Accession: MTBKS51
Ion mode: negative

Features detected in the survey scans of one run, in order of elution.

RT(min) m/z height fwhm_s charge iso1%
10.44 144.921 4.1e0 5 - -
10.45 141.865 1.4e1 6 - -
10.45 151.874 1.0e1 4 - -
10.45 102.912 4.1e0 5 - -
10.46 418.972 9.1e0 4 - -
10.47 147.892 5.1e0 3 - -
10.48 168.839 3.5e1 4 - -
10.48 141.870 2.2e1 7 - -
10.48 103.922 1.4e1 4 - -
10.48 117.932 1.4e1 3 - -
10.48 101.942 1.3e1 7 - -
10.49 207.837 1.3e1 3 - -
10.49 162.983 1.1e1 4 - -
10.49 174.831 2.2e1 4 - -
10.49 126.876 5.1e0 4 - -
10.50 100.928 1.7e1 5 - -
10.50 138.870 1.4e1 6 - -
10.50 159.872 1.4e1 4 - -
10.51 118.990 1.1e1 2 - -
10.52 193.814 5.1e0 4 - -
10.53 177.846 1.0e1 7 - -
10.53 114.939 5.2e0 4 - -
10.54 199.807 4.3e1 11 - -
10.54 100.930 1.8e1 5 - -
10.54 123.902 6.6e0 5 - -
10.54 104.910 3.0e0 4 - -
10.54 126.874 9.1e0 4 - -
10.54 122.898 8.1e0 4 - -
10.54 208.830 7.1e0 3 - -
10.55 176.825 1.3e1 4 - -
10.55 179.836 9.1e0 8 - -
10.55 129.869 6.1e0 4 - -
10.56 163.865 9.1e0 5 - -
10.56 201.808 7.1e0 3 - -
10.58 127.874 3.0e1 4 - -
10.58 178.975 7.1e0 7 - -
10.60 172.831 5.1e1 15 - -
10.60 672.032 7.1e0 4 - -
10.61 112.984 7.5e0 5 - -
10.62 117.928 2.1e1 10 - -
10.62 122.893 1.6e1 3 - -
10.63 262.849 4.1e0 3 - -
10.63 295.734 4.1e0 5 - -
10.65 123.882 4.1e0 5 - -
10.65 146.935 1.5e1 6 - -
10.66 143.866 1.3e1 6 - -
10.67 141.867 1.8e1 11 - -
10.67 114.932 1.1e1 4 - -
10.67 182.862 9.1e0 7 - -
10.69 172.833 4.3e1 6 - -
10.69 144.906 5.1e0 5 - -
10.70 117.932 1.8e1 3 - -
10.70 101.932 1.1e1 5 - -
10.70 112.983 5.5e0 4 - -
10.71 138.869 1.2e1 9 - -
10.71 102.947 2.2e1 12 - -
10.71 164.834 1.8e1 2 - -
10.71 206.824 9.1e0 6 - -
10.71 201.802 9.1e0 5 - -
10.72 174.830 2.5e1 5 - -
10.73 208.836 6.1e0 4 - -
10.74 176.835 1.1e1 7 - -
10.74 129.873 7.3e0 4 - -
10.74 153.872 6.1e0 5 - -
10.75 134.990 6.1e0 4 - -
10.76 144.915 4.1e0 4 - -
10.76 199.803 3.7e1 8 - -
10.76 143.868 1.0e1 11 - -
10.76 207.836 9.1e0 5 - -
10.77 165.909 5.1e0 6 - -
10.79 297.738 6.1e0 5 - -
10.80 127.871 3.4e1 32 - -
10.80 180.861 9.1e0 5 - -
10.80 146.940 9.1e0 7 - -
10.80 153.866 4.1e0 4 - -
10.81 316.726 9.0e0 8 - -
10.82 172.833 4.9e1 7 - -
10.82 405.275 8.1e0 5 - -
10.84 125.875 3.9e1 7 - -
10.85 174.832 2.6e1 8 - -
10.85 265.147 1.4e1 9 - -
10.85 201.804 1.1e1 5 - -
10.85 207.832 6.1e0 5 - -
10.87 141.865 1.7e1 13 - -
10.87 183.008 1.2e1 4 - -
10.87 114.938 9.1e0 5 - -
10.87 176.818 8.1e0 5 - -
10.87 168.838 4.1e1 15 - -
10.87 103.918 1.0e1 6 - -
10.88 164.837 1.9e1 14 - -
10.90 136.881 2.1e1 3 - -
10.90 199.858 5.1e0 4 - -
10.91 180.867 7.1e0 5 - -
10.92 115.920 4.6e1 44 - -
10.93 179.838 9.1e0 6 - -
10.93 118.995 8.1e0 3 - -
10.93 189.863 6.1e0 4 - -
10.93 151.875 6.1e0 3 - -
10.94 145.933 1.1e1 9 - -
10.96 100.934 1.7e1 6 - -
10.96 162.979 1.1e1 3 - -
10.97 172.829 4.6e1 12 - -
10.97 125.872 3.7e1 8 - -
10.98 177.850 8.1e0 4 - -
10.98 134.982 7.1e0 10 - -
10.98 117.928 2.1e1 24 - -
10.98 141.871 1.3e1 6 - -
10.99 134.894 2.4e1 4 - -
11.00 114.936 1.0e1 5 - -
11.01 114.933 1.1e1 8 - -
11.02 100.930 1.6e1 7 - -
11.02 167.868 5.1e0 5 - -
11.03 326.760 1.0e1 4 - -
11.04 201.809 1.2e1 7 - -
11.04 146.935 9.1e0 9 - -
11.06 159.863 1.1e1 4 - -
11.06 174.872 7.1e0 2 - -
11.07 316.721 1.3e1 8 - -
11.07 122.896 1.0e1 11 - -
11.07 120.900 4.1e0 6 - -
11.08 485.281 1.2e1 4 - -
11.08 129.866 8.7e0 4 - -
11.09 176.828 8.4e0 3 - -
11.10 134.872 2.1e1 9 - -
11.10 138.872 1.1e1 8 - -
11.10 153.878 1.1e1 5 - -
11.10 178.979 5.1e0 3 - -
11.11 168.837 4.3e1 19 - -
11.11 178.866 1.1e1 3 - -
11.11 140.869 8.1e0 4 - -
11.11 266.142 4.1e0 4 - -
11.12 174.827 2.5e1 4 - -
11.14 136.877 2.3e1 5 - -
11.14 182.859 8.5e0 5 - -
11.14 153.870 7.5e0 3 - -
11.14 151.882 7.5e0 5 - -
11.15 183.012 1.0e1 7 - -
11.15 141.870 1.8e1 6 - -
11.16 277.146 5.1e0 4 - -
11.17 100.929 2.1e1 8 - -
11.17 316.738 1.3e1 5 - -
11.18 199.805 4.1e1 15 - -
11.18 143.989 3.0e0 6 - -
11.19 161.862 1.7e1 8 - -
11.19 157.866 7.1e0 4 - -
11.19 135.906 7.1e0 8 - -
11.20 265.154 1.9e1 5 - -
11.20 297.152 9.1e0 5 - -
11.20 193.815 5.1e0 4 - -
11.20 164.837 2.0e1 10 - -
11.20 216.817 5.1e0 5 - -
11.21 102.948 1.6e1 13 - -
11.21 176.838 9.1e0 6 - -
11.23 138.868 1.3e1 3 - -
11.23 103.921 8.1e0 5 - -
11.25 265.144 2.6e1 5 - -
11.26 125.873 4.1e1 51 - -
11.26 206.971 9.1e0 9 - -
11.26 166.833 4.1e0 3 - -
11.28 485.285 2.2e1 10 - -
11.29 201.798 1.0e1 7 - -
11.29 263.156 6.8e0 5 - -
11.30 143.866 1.1e1 7 - -
11.30 162.984 1.0e1 9 - -
11.30 128.880 4.1e0 3 - -
11.31 100.933 2.0e1 5 - -
11.31 118.991 5.1e0 6 - -
11.32 126.881 9.1e0 9 - -
11.32 186.862 4.1e0 3 - -
11.33 199.806 4.6e1 23 - -
11.35 138.865 9.6e0 5 - -
11.36 103.922 7.2e0 6 - -
11.37 174.828 2.8e1 11 - -
11.37 201.810 1.2e1 11 - -
11.38 265.151 5.1e1 2 - -
11.38 173.872 1.1e1 4 - -
11.39 127.872 2.8e1 3 - -
11.39 164.835 2.4e1 6 - -
11.39 118.993 8.7e0 4 - -
11.40 100.929 2.4e1 6 - -
11.40 151.873 5.1e0 4 - -
11.41 125.876 3.3e1 6 - -
11.41 134.988 7.1e0 6 - -
11.41 145.931 5.4e0 5 - -
11.42 101.936 6.1e0 4 - -
11.43 157.866 8.4e0 3 - -
11.45 127.870 2.9e1 13 - -
11.45 178.973 6.9e0 3 - -
11.46 100.935 2.0e1 7 - -
11.46 112.987 7.5e0 9 - -
11.46 140.873 7.1e0 5 - -
11.46 208.819 5.1e0 4 - -
11.46 113.928 3.0e0 6 - -
11.47 159.867 1.3e1 3 - -
11.47 123.890 4.9e0 5 - -
11.48 122.892 7.0e0 10 - -
11.48 153.870 6.5e0 3 - -
11.49 102.947 1.7e1 6 - -
11.50 163.855 1.7e1 7 - -
11.50 174.878 5.1e0 4 - -
11.51 263.164 8.1e0 5 - -
11.52 164.838 2.4e1 15 - -
11.53 141.867 1.8e1 5 - -
11.53 316.728 1.4e1 6 - -
11.53 151.870 5.1e0 3 - -
11.54 100.931 1.9e1 6 - -
11.54 177.841 7.1e0 6 - -
11.54 178.976 7.1e0 4 - -
11.54 118.990 7.0e0 5 - -
11.54 140.867 5.1e0 5 - -
11.57 405.275 1.6e1 9 - -
11.57 183.014 1.4e1 16 - -
11.59 114.933 9.1e0 4 - -
11.59 100.927 1.9e1 6 - -
11.60 112.983 6.1e0 6 - -
11.60 263.175 5.1e0 6 - -
11.62 265.147 4.6e1 14 - -
11.62 179.841 9.1e0 5 - -
11.62 190.834 6.1e0 4 - -
11.65 129.870 1.3e1 5 - -
11.67 114.937 9.1e0 5 - -
11.68 183.014 1.2e1 4 - -
11.69 199.804 4.8e1 39 - -
11.69 312.739 8.1e0 3 - -
11.69 266.158 7.1e0 5 - -
11.70 143.865 7.1e0 4 - -
11.70 277.181 8.1e0 2 - -
11.71 102.912 5.1e0 8 - -
11.72 141.868 1.2e1 5 - -
11.72 206.973 8.1e0 5 - -
11.72 207.835 8.1e0 2 - -
11.72 113.925 5.1e0 6 - -
11.73 405.269 1.6e1 10 - -
11.73 112.986 6.1e0 4 - -
11.74 122.892 5.2e0 7 - -
11.75 174.829 3.5e1 29 - -
11.75 127.874 2.6e1 4 - -
11.75 140.874 8.1e0 7 - -
11.75 465.315 5.1e0 4 - -
11.75 137.007 3.3e1 20 - -
11.76 100.930 2.3e1 7 - -
11.76 297.147 8.1e0 4 - -
11.78 138.870 1.9e1 3 - -
11.79 129.867 8.1e0 8 - -
11.79 145.927 7.1e0 7 - -
11.79 205.835 5.1e0 4 - -
11.80 161.849 7.1e0 4 - -
11.81 162.841 4.8e1 7 - -
11.82 118.904 8.1e0 3 - -
11.82 114.938 7.1e0 6 - -
11.83 102.949 1.2e1 7 - -
11.83 112.985 9.1e0 6 - -
11.85 368.976 5.1e0 5 - -
11.86 637.145 4.1e0 6 - -
11.86 117.927 2.3e1 7 - -
11.87 405.263 1.7e1 8 - -
11.87 128.880 4.3e0 3 - -
11.88 117.925 2.5e1 8 - -
11.88 103.917 8.1e0 8 - -
11.89 136.891 2.3e1 5 - -
11.89 118.989 6.1e0 3 - -
11.90 265.147 1.6e1 7 - -
11.91 136.866 1.4e1 4 - -
11.91 151.870 5.1e0 8 - -
11.92 137.010 3.2e1 4 - -
11.92 201.796 6.5e0 5 - -
11.93 162.839 5.2e1 33 - -
11.94 155.864 6.1e0 4 - -
11.97 178.860 1.2e1 9 - -
11.97 311.169 9.1e0 6 - -
11.97 320.714 7.1e0 4 - -
11.97 100.929 3.2e1 18 - -
11.97 164.836 2.3e1 22 - -
11.98 176.829 1.3e1 5 - -
11.98 112.983 7.1e0 5 - -
11.98 103.920 6.1e0 4 - -
12.01 195.809 5.4e1 7 - -
12.01 118.926 9.2e0 5 - -
12.01 122.896 6.0e0 3 - -
12.01 135.903 5.1e0 8 - -
12.02 174.830 3.6e1 12 - -
12.03 100.932 2.3e1 6 - -
12.03 127.870 2.3e1 16 - -
12.03 179.841 4.6e0 5 - -
12.06 405.266 1.7e1 3 - -
12.06 208.834 1.2e1 6 - -
12.07 134.889 3.8e1 11 - -
12.07 102.948 1.8e1 6 - -
12.08 135.903 5.1e0 8 - -
12.08 279.157 7.1e0 6 - -
12.09 137.006 2.9e1 9 - -
12.10 201.804 1.0e1 3 - -
12.10 140.873 9.5e0 3 - -
12.10 122.896 5.1e0 5 - -
12.10 102.910 5.1e0 6 - -
12.11 153.875 8.1e0 6 - -
12.11 134.989 6.1e0 9 - -
12.12 138.865 1.2e1 4 - -
12.13 265.148 1.1e1 4 - -
12.13 135.898 9.7e0 5 - -
12.13 177.851 7.0e0 7 - -
12.13 176.829 1.4e1 6 - -
12.13 206.981 8.9e0 6 - -
12.14 309.173 7.1e0 9 - -
12.16 134.894 3.8e1 6 - -
12.16 182.871 9.1e0 3 - -
12.17 164.837 2.0e1 7 - -
12.17 140.870 8.1e0 6 - -
12.17 129.867 6.1e0 4 - -
12.17 157.862 6.1e0 5 - -
12.17 113.927 4.7e0 4 - -
12.19 159.866 1.4e1 9 - -
12.19 206.822 8.8e0 6 - -
12.19 157.866 6.1e0 6 - -
12.19 140.861 6.1e0 5 - -
12.19 137.009 3.2e1 32 - -
12.19 136.898 1.1e1 5 - -
12.19 190.839 9.1e0 6 - -
12.19 155.862 6.1e0 3 - -
12.20 138.871 1.8e1 4 - -
12.20 201.804 8.1e0 4 - -
12.21 118.928 8.4e0 3 - -
12.21 326.771 4.1e0 3 - -
12.22 127.870 1.7e1 4 - -
12.23 180.863 9.1e0 4 - -
12.23 179.842 8.1e0 6 - -
12.24 162.980 6.9e0 3 - -
12.24 101.940 1.0e1 3 - -
12.24 103.920 7.3e0 5 - -
12.25 134.890 3.7e1 5 - -
12.26 293.182 8.6e0 11 - -
12.27 125.875 3.0e1 10 - -
12.28 164.834 2.0e1 4 - -
12.29 117.928 2.4e1 12 - -
12.29 163.861 9.1e0 4 - -
12.30 316.733 1.8e1 4 - -
12.30 112.985 9.1e0 6 - -
12.30 206.971 8.9e0 7 - -
12.30 174.830 3.7e1 15 - -
12.31 100.931 2.5e1 6 - -
12.31 316.727 1.3e1 6 - -
12.31 324.760 7.1e0 4 - -
12.33 125.925 7.1e0 4 - -
12.34 199.806 3.8e1 2 - -
12.34 486.292 1.7e1 7 - -
12.34 128.927 7.1e0 3 - -
12.35 127.867 2.2e1 8 - -
12.35 183.012 9.1e0 5 - -
12.35 697.477 6.1e0 3 - -
12.36 405.274 1.6e1 5 - -
12.36 145.926 6.1e0 4 - -
12.38 134.896 3.4e1 6 - -
12.38 177.846 5.1e0 5 - -
12.39 160.842 5.3e1 34 - -
12.39 164.838 2.1e1 11 - -
12.39 318.727 1.5e1 12 - -
12.39 129.860 3.1e0 4 - -
12.40 174.833 3.8e1 11 - -
12.41 136.877 3.4e1 5 - -
12.41 182.862 1.1e1 6 - -
12.41 199.808 2.9e1 5 - -
12.41 339.191 6.3e0 7 - -
12.42 100.929 3.0e1 7 - -
12.43 206.826 1.0e1 4 - -
12.43 113.923 5.1e0 5 - -
12.44 485.279 3.7e1 2 - -
12.44 127.870 2.1e1 5 - -
12.44 322.717 4.1e0 4 - -
12.47 326.749 9.1e0 4 - -
12.48 141.870 1.4e1 5 - -
12.48 241.804 6.1e0 8 - -
12.49 102.952 9.4e0 4 - -
12.50 178.864 1.1e1 4 - -
12.51 214.819 5.1e0 3 - -
12.52 182.855 1.5e1 7 - -
12.52 125.871 2.2e1 4 - -
12.52 140.867 9.8e0 8 - -
12.52 229.022 5.1e0 4 - -
12.54 100.929 2.8e1 12 - -
12.55 162.842 4.4e1 5 - -
12.55 486.288 2.0e1 4 - -
12.56 199.804 3.2e1 2 - -
12.57 311.172 2.8e1 9 - -
12.57 164.835 1.6e1 9 - -
12.57 171.834 9.1e0 3 - -
12.57 180.867 9.1e0 5 - -
12.57 155.869 5.1e0 3 - -
12.58 153.866 5.1e0 7 - -
12.59 201.800 1.1e1 4 - -
12.59 118.990 9.1e0 7 - -
12.59 101.927 5.1e0 4 - -
12.60 137.008 2.8e1 17 - -
12.60 183.012 1.3e1 4 - -
12.61 174.828 4.3e1 19 - -
12.61 114.936 1.3e1 4 - -
12.61 159.861 6.1e0 5 - -
12.63 195.812 5.4e1 9 - -
12.63 265.141 7.8e0 3 - -
12.63 249.146 4.1e0 4 - -
12.65 199.807 2.8e1 5 - -
